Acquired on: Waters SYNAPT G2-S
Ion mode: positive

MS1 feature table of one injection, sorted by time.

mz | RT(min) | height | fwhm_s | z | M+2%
442.301 | 12.93 | 4.4e2 | 13 | - | -
761.597 | 12.93 | 4.0e2 | 12 | - | -
570.456 | 12.93 | 3.9e2 | 25 | - | -
414.270 | 12.93 | 3.9e2 | 10 | - | -
495.440 | 12.93 | 3.7e2 | 14 | - | -
693.528 | 12.93 | 3.6e2 | 24 | - | -
577.515 | 12.93 | 3.6e2 | 19 | - | -
393.298 | 12.93 | 3.6e2 | 16 | - | -
748.551 | 12.93 | 3.5e2 | 9 | - | -
794.707 | 12.93 | 3.1e2 | 11 | - | -
884.717 | 12.93 | 3.1e2 | 40 | - | -
717.560 | 12.93 | 3.0e2 | 7 | - | -
600.467 | 12.93 | 2.9e2 | 17 | - | -
792.663 | 12.93 | 2.8e2 | 9 | - | -
700.570 | 12.93 | 2.7e2 | 8 | - | -
816.706 | 12.93 | 2.5e2 | 10 | - | -
873.772 | 12.93 | 2.5e2 | 26 | - | -
723.513 | 12.93 | 2.4e2 | 9 | - | -
862.783 | 12.95 | 5.3e2 | 47 | - | -
814.585 | 12.95 | 4.9e2 | 12 | - | -
870.752 | 12.95 | 4.3e2 | 15 | 1 | -
827.713 | 12.95 | 4.3e2 | 9 | - | -
903.617 | 12.95 | 4.2e2 | 9 | - | -
787.596 | 12.95 | 4.1e2 | 7 | - | -
837.779 | 12.95 | 3.9e2 | 7 | - | -
847.754 | 12.95 | 3.9e2 | 24 | - | -
733.579 | 12.95 | 3.7e2 | 8 | - | -
732.498 | 12.95 | 3.6e2 | 18 | - | -
756.634 | 12.95 | 3.0e2 | 12 | - | -
656.544 | 12.95 | 2.9e2 | 11 | - | -
166.098 | 12.95 | 2.7e2 | 13 | - | -
563.503 | 12.95 | 2.6e2 | 8 | - | -
239.149 | 12.95 | 2.4e2 | 18 | - | -
175.133 | 12.95 | 2.2e2 | 9 | - | -
305.302 | 12.95 | 2.2e2 | 10 | - | -
684.201 | 12.95 | 1.9e2 | 8 | - | -
822.742 | 12.97 | 7.6e2 | 10 | - | -
489.211 | 12.97 | 6.4e2 | 14 | - | -
694.635 | 12.97 | 5.7e2 | 9 | - | -
714.592 | 12.97 | 5.7e2 | 11 | - | -
733.536 | 12.97 | 4.3e2 | 10 | - | -
996.767 | 12.97 | 3.7e2 | 6 | - | -
845.707 | 12.97 | 3.3e2 | 17 | - | -
897.767 | 12.97 | 2.2e2 | 7 | - | -
539.374 | 12.98 | 6.6e2 | 5 | - | -
929.632 | 12.98 | 5.3e2 | 12 | 1 | -
796.725 | 12.98 | 4.6e2 | 6 | - | -
745.538 | 12.98 | 4.5e2 | 67 | - | -
731.577 | 12.98 | 4.4e2 | 8 | - | -
920.704 | 12.98 | 4.1e2 | 22 | - | -
828.713 | 12.98 | 3.8e2 | 17 | - | -
494.352 | 12.98 | 3.4e2 | 17 | - | -
875.787 | 12.98 | 3.4e2 | 33 | - | -
792.709 | 12.98 | 3.3e2 | 10 | - | -
556.444 | 12.98 | 3.2e2 | 17 | - | -
841.724 | 12.98 | 3.1e2 | 6 | - | -
777.541 | 12.98 | 3.1e2 | 11 | - | -
845.660 | 12.98 | 2.8e2 | 8 | - | -
490.291 | 12.98 | 2.5e2 | 10 | - | -
881.698 | 12.98 | 2.3e2 | 8 | - | -
839.700 | 12.98 | 2.2e2 | 9 | - | -
838.660 | 13.00 | 1.3e3 | 9 | 1 | 29
714.583 | 13.00 | 6.4e2 | 9 | - | -
533.306 | 13.00 | 5.7e2 | 10 | - | -
827.636 | 13.00 | 5.4e2 | 16 | - | -
726.527 | 13.00 | 4.1e2 | 7 | - | -
703.490 | 13.00 | 3.8e2 | 19 | - | -
700.522 | 13.00 | 3.2e2 | 18 | - | -
291.142 | 13.00 | 2.5e2 | 8 | - | -
877.719 | 13.00 | 2.4e2 | 9 | - | -
335.123 | 13.00 | 2.0e2 | 6 | - | -
665.387 | 13.02 | 4.7e2 | 5 | - | -
836.776 | 13.02 | 4.5e2 | 4 | - | -
337.105 | 13.02 | 4.2e2 | 32 | - | -
809.617 | 13.02 | 3.7e2 | 6 | 1 | -
886.614 | 13.02 | 3.6e2 | 5 | - | -
163.098 | 13.02 | 3.1e2 | 27 | - | -
1009.789 | 13.02 | 2.8e2 | 5 | - | -
705.516 | 13.02 | 2.6e2 | 7 | - | -
860.768 | 13.02 | 1.8e2 | 5 | - | -
638.608 | 13.03 | 8.2e2 | 5 | - | -
473.309 | 13.03 | 3.6e2 | 21 | - | -
859.592 | 13.03 | 3.0e2 | 7 | - | -
418.264 | 13.03 | 2.9e2 | 18 | - | -
638.395 | 13.03 | 2.8e2 | 6 | - | -
150.113 | 13.05 | 1.1e3 | 7 | - | -
131.064 | 13.05 | 8.0e2 | 5 | - | -
172.095 | 13.05 | 5.2e2 | 5 | - | -
177.113 | 13.05 | 4.0e2 | 18 | - | -
794.629 | 13.05 | 2.2e2 | 5 | - | -
248.211 | 13.07 | 9.0e2 | 4 | - | -
194.117 | 13.07 | 7.9e2 | 6 | - | -
439.194 | 13.07 | 6.4e2 | 11 | - | -
187.145 | 13.07 | 6.2e2 | 7 | - | -
240.233 | 13.07 | 5.1e2 | 14 | - | -
148.087 | 13.07 | 4.9e2 | 16 | - | -
273.167 | 13.07 | 4.3e2 | 17 | - | -
527.246 | 13.07 | 3.7e2 | 20 | - | -
217.106 | 13.07 | 3.4e2 | 6 | - | -
164.129 | 13.07 | 2.7e2 | 5 | - | -
189.114 | 13.09 | 7.7e2 | 10 | - | -
230.140 | 13.09 | 7.4e2 | 8 | - | -
165.114 | 13.09 | 6.9e2 | 5 | - | -
133.064 | 13.12 | 5.3e2 | 6 | - | -
1099.841 | 13.15 | 1.4e3 | 8 | - | -
122.964 | 13.15 | 1.3e3 | 10 | - | -
160.965 | 13.17 | 1.6e3 | 18 | - | -
935.914 | 13.17 | 1.4e3 | 9 | - | -
1101.082 | 13.17 | 1.0e3 | 6 | - | -
115.965 | 13.32 | 5.9e2 | 5 | - | -
275.888 | 13.32 | 4.2e2 | 15 | - | -
232.890 | 13.32 | 3.3e2 | 5 | - | -
277.868 | 13.32 | 2.9e2 | 4 | - | -
155.986 | 13.32 | 1.6e2 | 14 | - | -
258.887 | 13.34 | 5.3e2 | 9 | - | -
112.956 | 13.34 | 3.9e2 | 20 | - | -
413.264 | 13.34 | 3.2e2 | 4 | - | -
131.931 | 13.34 | 2.8e2 | 5 | - | -
139.964 | 13.34 | 2.2e2 | 5 | - | -
231.890 | 13.34 | 2.1e2 | 6 | - | -
186.900 | 13.34 | 1.5e2 | 18 | - | -
190.945 | 13.34 | 1.5e2 | 5 | - | -
194.118 | 13.35 | 4.4e2 | 12 | - | -
146.031 | 13.35 | 3.2e2 | 8 | - | -
131.951 | 13.35 | 2.2e2 | 21 | - | -
389.814 | 13.35 | 2.0e2 | 9 | - | -
157.961 | 13.35 | 1.8e2 | 7 | - | -
132.969 | 13.35 | 1.4e2 | 22 | - | -
123.055 | 13.35 | 1.0e2 | 7 | - | -
392.816 | 13.37 | 5.9e2 | 3 | - | -
277.892 | 13.37 | 4.7e2 | 13 | - | -
247.893 | 13.37 | 4.7e2 | 23 | - | -
249.872 | 13.37 | 2.5e2 | 7 | - | -
183.957 | 13.37 | 2.3e2 | 8 | - | -
140.962 | 13.37 | 2.0e2 | 8 | - | -
132.005 | 13.37 | 1.7e2 | 11 | - | -
144.981 | 13.37 | 1.2e2 | 6 | - | -
185.893 | 13.37 | 1.1e2 | 14 | - | -
322.889 | 13.39 | 4.4e2 | 12 | - | -
262.858 | 13.39 | 3.5e2 | 15 | - | -
307.859 | 13.39 | 2.5e2 | 13 | - | -
172.977 | 13.39 | 2.5e2 | 13 | - | -
202.896 | 13.39 | 1.8e2 | 15 | - | -
182.983 | 13.39 | 1.0e2 | 12 | - | -
116.951 | 13.41 | 5.4e2 | 33 | - | -
158.962 | 13.41 | 5.1e2 | 28 | - | -
115.966 | 13.41 | 5.0e2 | 7 | - | -
217.860 | 13.41 | 2.6e2 | 13 | - | -
291.918 | 13.41 | 2.0e2 | 7 | - | -
339.898 | 13.41 | 1.6e2 | 8 | - | -
148.987 | 13.41 | 1.4e2 | 10 | - | -
136.932 | 13.41 | 1.4e2 | 14 | - | -
137.988 | 13.42 | 1.7e3 | 23 | - | -
159.957 | 13.42 | 1.4e3 | 28 | - | -
201.887 | 13.42 | 5.6e2 | 15 | - | -
130.966 | 13.42 | 4.6e2 | 20 | - | -
131.986 | 13.42 | 3.6e2 | 10 | - | -
261.919 | 13.42 | 3.0e2 | 15 | - | -
100.933 | 13.42 | 2.3e2 | 13 | - | -
131.963 | 13.42 | 2.1e2 | 13 | - | -
129.015 | 13.42 | 1.9e2 | 18 | - | -
219.898 | 13.42 | 1.9e2 | 8 | - | -
344.872 | 13.42 | 1.7e2 | 11 | - | -
135.992 | 13.42 | 1.2e2 | 10 | - | -
195.912 | 13.44 | 6.7e2 | 21 | - | -
276.884 | 13.44 | 5.7e2 | 17 | - | -
117.935 | 13.44 | 4.6e2 | 29 | - | -
101.987 | 13.44 | 2.3e2 | 11 | - | -
173.870 | 13.44 | 2.2e2 | 12 | - | -
223.909 | 13.44 | 1.8e2 | 6 | - | -
124.957 | 13.44 | 1.7e2 | 15 | - | -
246.908 | 13.44 | 1.7e2 | 33 | - | -
155.962 | 13.44 | 1.6e2 | 34 | - | -
217.105 | 13.44 | 1.3e2 | 10 | - | -
114.936 | 13.44 | 9.6e1 | 11 | - | -
142.966 | 13.47 | 5.2e2 | 11 | - | -
114.972 | 13.47 | 2.7e2 | 14 | - | -
191.941 | 13.47 | 2.2e2 | 11 | - | -
166.957 | 13.47 | 1.8e2 | 13 | - | -
279.866 | 13.47 | 1.6e2 | 25 | - | -
106.992 | 13.47 | 1.5e2 | 9 | - | -
232.893 | 13.47 | 1.3e2 | 8 | - | -
392.814 | 13.49 | 4.6e2 | 27 | - | -
190.933 | 13.49 | 3.5e2 | 26 | - | -
151.923 | 13.49 | 3.0e2 | 8 | - | -
179.065 | 13.49 | 2.2e2 | 9 | - | -
276.891 | 13.49 | 1.9e2 | 8 | - | -
303.886 | 13.49 | 1.8e2 | 23 | - | -
267.903 | 13.49 | 1.1e2 | 8 | - | -
209.939 | 13.50 | 4.4e2 | 25 | - | -
130.978 | 13.50 | 4.2e2 | 11 | - | -
208.944 | 13.50 | 2.0e2 | 16 | - | -
157.964 | 13.50 | 1.6e2 | 11 | - | -
335.921 | 13.50 | 1.5e2 | 12 | - | -
206.918 | 13.50 | 1.2e2 | 10 | - | -
396.792 | 13.50 | 8.1e1 | 14 | - | -
467.814 | 13.50 | 7.4e1 | 7 | - | -
345.871 | 13.52 | 1.6e2 | 11 | - | -
248.912 | 13.52 | 1.4e2 | 10 | - | -
422.813 | 13.52 | 1.3e2 | 19 | - | -
390.821 | 13.52 | 1.1e2 | 20 | - | -
274.888 | 13.52 | 8.3e1 | 12 | - | -
226.965 | 13.54 | 2.0e2 | 17 | - | -
144.102 | 13.54 | 1.8e2 | 18 | - | -
213.889 | 13.54 | 1.2e2 | 16 | - | -
357.845 | 13.54 | 9.0e1 | 7 | - | -
233.901 | 13.54 | 8.4e1 | 8 | - | -
173.984 | 13.55 | 5.3e2 | 13 | - | -
131.003 | 13.55 | 2.8e2 | 21 | - | -
100.958 | 13.55 | 2.3e2 | 12 | - | -
167.917 | 13.55 | 2.0e2 | 5 | - | -
277.888 | 13.57 | 3.7e2 | 9 | - | -
237.934 | 13.57 | 3.3e2 | 15 | - | -
236.942 | 13.57 | 1.8e2 | 15 | - | -
194.929 | 13.57 | 1.4e2 | 16 | - | -
172.863 | 13.57 | 1.4e2 | 16 | - | -
121.020 | 13.57 | 1.3e2 | 23 | - | -
157.898 | 13.57 | 1.3e2 | 15 | - | -
179.063 | 13.57 | 1.2e2 | 15 | - | -
158.118 | 13.57 | 9.5e1 | 9 | - | -
149.014 | 13.57 | 9.1e1 | 11 | - | -
108.961 | 13.57 | 8.7e1 | 14 | - | -
126.972 | 13.59 | 4.7e2 | 11 | - | -
234.883 | 13.59 | 2.7e2 | 4 | - | -
177.967 | 13.59 | 2.7e2 | 16 | - | -
114.966 | 13.59 | 1.9e2 | 5 | - | -
157.961 | 13.59 | 1.8e2 | 6 | - | -
170.096 | 13.61 | 2.4e2 | 33 | - | -
136.062 | 13.61 | 2.1e2 | 13 | - | -
231.890 | 13.61 | 2.0e2 | 7 | - | -
144.035 | 13.61 | 1.9e2 | 32 | - | -
233.878 | 13.61 | 1.3e2 | 15 | - | -
129.982 | 13.61 | 1.2e2 | 15 | - | -
138.988 | 13.61 | 1.0e2 | 10 | - | -
141.935 | 13.61 | 7.4e1 | 8 | - | -
101.940 | 13.62 | 1.4e2 | 39 | - | -
141.984 | 13.62 | 1.3e2 | 18 | - | -
192.158 | 13.62 | 9.7e1 | 11 | - | -
337.863 | 13.62 | 9.0e1 | 16 | - | -
406.847 | 13.62 | 6.4e1 | 8 | - | -
145.930 | 13.64 | 2.2e2 | 22 | - | -
205.024 | 13.67 | 8.3e1 | 18 | - | -
117.959 | 13.67 | 8.0e1 | 11 | - | -
103.009 | 13.69 | 3.8e2 | 40 | - | -
322.892 | 13.69 | 2.4e2 | 8 | - | -
303.879 | 13.69 | 1.4e2 | 9 | - | -
112.976 | 13.69 | 1.2e2 | 7 | - | -
220.113 | 13.69 | 9.8e1 | 9 | - | -
183.956 | 13.69 | 9.2e1 | 32 | - | -
170.928 | 13.69 | 9.1e1 | 9 | - | -
207.985 | 13.71 | 1.2e2 | 29 | - | -
202.963 | 13.71 | 1.1e2 | 13 | - | -
347.853 | 13.71 | 9.0e1 | 10 | - | -
321.885 | 13.74 | 2.1e2 | 25 | - | -
142.964 | 13.74 | 1.7e2 | 7 | - | -
396.789 | 13.74 | 9.3e1 | 11 | - | -
389.818 | 13.74 | 8.1e1 | 23 | - | -
123.014 | 13.74 | 7.3e1 | 9 | - | -
180.986 | 13.75 | 1.4e2 | 21 | - | -
263.885 | 13.75 | 1.0e2 | 6 | - | -
110.009 | 13.75 | 9.8e1 | 8 | - | -
134.962 | 13.75 | 8.9e1 | 8 | - | -
165.037 | 13.77 | 1.5e2 | 23 | - | -
209.927 | 13.77 | 1.1e2 | 23 | - | -
413.263 | 13.79 | 1.7e2 | 19 | - | -
172.978 | 13.79 | 1.3e2 | 20 | - | -
233.879 | 13.79 | 1.2e2 | 12 | - | -
172.097 | 13.79 | 1.0e2 | 14 | - | -
179.064 | 13.79 | 1.0e2 | 14 | - | -
236.939 | 13.81 | 3.2e2 | 13 | - | -
223.907 | 13.81 | 1.8e2 | 10 | - | -
194.926 | 13.81 | 1.4e2 | 6 | - | -
208.943 | 13.81 | 1.3e2 | 6 | - | -
157.966 | 13.81 | 1.2e2 | 10 | - | -
241.018 | 13.81 | 1.0e2 | 11 | - | -
136.932 | 13.82 | 1.1e2 | 12 | - | -
268.916 | 13.82 | 9.6e1 | 11 | - | -
124.956 | 13.82 | 9.1e1 | 12 | - | -
361.879 | 13.82 | 8.7e1 | 11 | - | -
206.916 | 13.82 | 5.9e1 | 13 | - | -
285.879 | 13.84 | 1.2e2 | 5 | - | -
173.080 | 13.84 | 1.2e2 | 6 | - | -
159.019 | 13.84 | 9.5e1 | 14 | - | -
188.074 | 13.84 | 9.1e1 | 12 | - | -
247.891 | 13.86 | 2.5e2 | 8 | - | -
347.817 | 13.86 | 2.0e2 | 8 | - | -
192.940 | 13.86 | 1.8e2 | 11 | - | -
282.906 | 13.86 | 1.5e2 | 9 | - | -
102.013 | 13.87 | 4.6e2 | 35 | - | -
218.929 | 13.87 | 1.9e2 | 16 | - | -
150.112 | 13.87 | 1.5e2 | 7 | - | -
131.930 | 13.87 | 1.3e2 | 19 | - | -
100.933 | 13.87 | 1.1e2 | 7 | - | -
331.844 | 13.87 | 8.3e1 | 11 | - | -
156.993 | 13.87 | 6.2e1 | 10 | - | -
208.980 | 13.89 | 1.2e2 | 8 | - | -
166.936 | 13.89 | 7.8e1 | 8 | - | -
208.948 | 13.91 | 2.0e2 | 5 | - | -
222.962 | 13.91 | 1.1e2 | 8 | - | -
219.896 | 13.91 | 9.7e1 | 11 | - | -
311.162 | 13.93 | 8.8e1 | 10 | - | -
390.820 | 13.93 | 8.6e1 | 11 | - | -
194.954 | 13.94 | 2.1e2 | 8 | - | -
229.140 | 13.94 | 1.3e2 | 5 | - | -
337.865 | 13.94 | 5.2e1 | 6 | - | -
174.991 | 13.96 | 2.3e2 | 12 | - | -
413.271 | 13.96 | 1.7e2 | 15 | - | -
179.991 | 13.96 | 1.6e2 | 12 | - | -
181.985 | 13.96 | 1.1e2 | 12 | - | -
191.941 | 13.96 | 9.4e1 | 7 | - | -
158.003 | 13.98 | 3.0e2 | 11 | - | -
123.056 | 13.98 | 1.8e2 | 8 | - | -
132.969 | 13.98 | 1.1e2 | 9 | - | -
124.956 | 13.98 | 1.0e2 | 11 | - | -
202.893 | 13.98 | 4.6e1 | 9 | - | -
174.127 | 14.01 | 1.2e2 | 25 | - | -
116.975 | 14.02 | 6.9e2 | 27 | - | -
127.039 | 14.02 | 3.0e2 | 35 | - | -
268.909 | 14.02 | 1.7e2 | 14 | - | -
161.096 | 14.02 | 1.1e2 | 21 | - | -
321.884 | 14.02 | 9.9e1 | 7 | - | -
345.875 | 14.02 | 8.9e1 | 13 | - | -
101.987 | 14.04 | 2.0e2 | 9 | - | -
173.077 | 14.04 | 1.9e2 | 10 | - | -
149.024 | 14.04 | 1.9e2 | 16 | - | -
277.868 | 14.04 | 1.2e2 | 8 | - | -
117.935 | 14.06 | 2.3e2 | 12 | - | -
199.182 | 14.06 | 2.3e2 | 13 | - | -
129.014 | 14.06 | 1.4e2 | 15 | - | -
167.917 | 14.06 | 1.3e2 | 17 | - | -
218.913 | 14.06 | 1.1e2 | 14 | - | -
143.040 | 14.06 | 9.0e1 | 8 | - | -
150.935 | 14.06 | 5.9e1 | 12 | - | -
262.858 | 14.07 | 1.6e2 | 19 | - | -
100.933 | 14.07 | 1.1e2 | 21 | - | -
113.951 | 14.07 | 9.5e1 | 5 | - | -
196.912 | 14.07 | 9.5e1 | 13 | - | -
166.932 | 14.09 | 1.3e2 | 8 | - | -
121.019 | 14.09 | 1.3e2 | 8 | - | -
277.889 | 14.09 | 1.1e2 | 6 | - | -
392.818 | 14.11 | 2.2e2 | 16 | - | -
208.980 | 14.11 | 1.2e2 | 7 | - | -
217.104 | 14.11 | 1.1e2 | 22 | - | -
201.888 | 14.13 | 3.3e2 | 25 | - | -
204.952 | 14.13 | 2.0e2 | 6 | - | -
141.983 | 14.13 | 6.7e1 | 16 | - | -
301.075 | 14.14 | 1.7e2 | 20 | - | -
131.962 | 14.14 | 1.5e2 | 12 | - | -
339.896 | 14.14 | 1.2e2 | 4 | - | -
110.061 | 14.14 | 4.6e1 | 6 | - | -
163.039 | 14.16 | 1.5e2 | 13 | - | -
112.980 | 14.16 | 1.2e2 | 14 | - | -
131.951 | 14.18 | 2.3e2 | 7 | - | -
192.941 | 14.18 | 1.5e2 | 10 | - | -
429.240 | 14.18 | 9.3e1 | 11 | - | -
139.964 | 14.18 | 6.9e1 | 15 | - | -
268.912 | 14.19 | 2.1e2 | 6 | - | -
158.966 | 14.19 | 1.9e2 | 6 | - | -
179.918 | 14.19 | 1.6e2 | 8 | - | -
321.886 | 14.19 | 1.4e2 | 18 | - | -
236.939 | 14.19 | 1.3e2 | 8 | - | -
322.887 | 14.19 | 7.9e1 | 8 | - | -
131.985 | 14.23 | 1.3e2 | 25 | - | -
226.967 | 14.23 | 9.9e1 | 9 | - | -
172.096 | 14.23 | 9.5e1 | 10 | - | -
146.032 | 14.25 | 1.5e2 | 9 | - | -
185.893 | 14.25 | 9.2e1 | 11 | - | -
347.818 | 14.27 | 1.5e2 | 8 | - | -
217.858 | 14.27 | 8.5e1 | 9 | - | -
231.893 | 14.29 | 8.5e1 | 8 | - | -
117.937 | 14.31 | 1.5e2 | 9 | - | -
276.887 | 14.31 | 1.5e2 | 6 | - | -
222.959 | 14.31 | 1.1e2 | 8 | - | -
197.911 | 14.31 | 8.8e1 | 7 | - | -
274.951 | 14.33 | 2.0e2 | 17 | - | -
158.004 | 14.33 | 1.7e2 | 9 | - | -
275.888 | 14.33 | 1.5e2 | 20 | - | -
179.065 | 14.34 | 1.7e2 | 44 | - | -
209.937 | 14.36 | 2.3e2 | 8 | - | -
218.928 | 14.36 | 2.1e2 | 9 | - | -
262.857 | 14.36 | 1.8e2 | 10 | - | -
173.080 | 14.36 | 1.4e2 | 23 | - | -
180.988 | 14.36 | 1.3e2 | 7 | - | -
196.952 | 14.36 | 8.9e1 | 9 | - | -
138.963 | 14.38 | 2.4e2 | 7 | - | -
237.934 | 14.38 | 2.4e2 | 12 | - | -
218.912 | 14.38 | 1.6e2 | 4 | - | -
413.269 | 14.38 | 1.6e2 | 15 | - | -
219.896 | 14.38 | 8.7e1 | 7 | - | -
163.041 | 14.39 | 2.0e2 | 7 | - | -
190.945 | 14.39 | 1.8e2 | 11 | - | -
322.891 | 14.39 | 1.5e2 | 21 | - | -
207.987 | 14.39 | 1.2e2 | 14 | - | -
208.945 | 14.39 | 8.4e1 | 14 | - | -
250.979 | 14.39 | 7.0e1 | 8 | - | -
125.987 | 14.41 | 2.9e2 | 6 | - | -
276.882 | 14.41 | 1.7e2 | 5 | - | -
177.128 | 14.41 | 1.2e2 | 22 | - | -
282.219 | 14.41 | 7.4e1 | 9 | - | -
307.862 | 14.41 | 7.2e1 | 6 | - | -
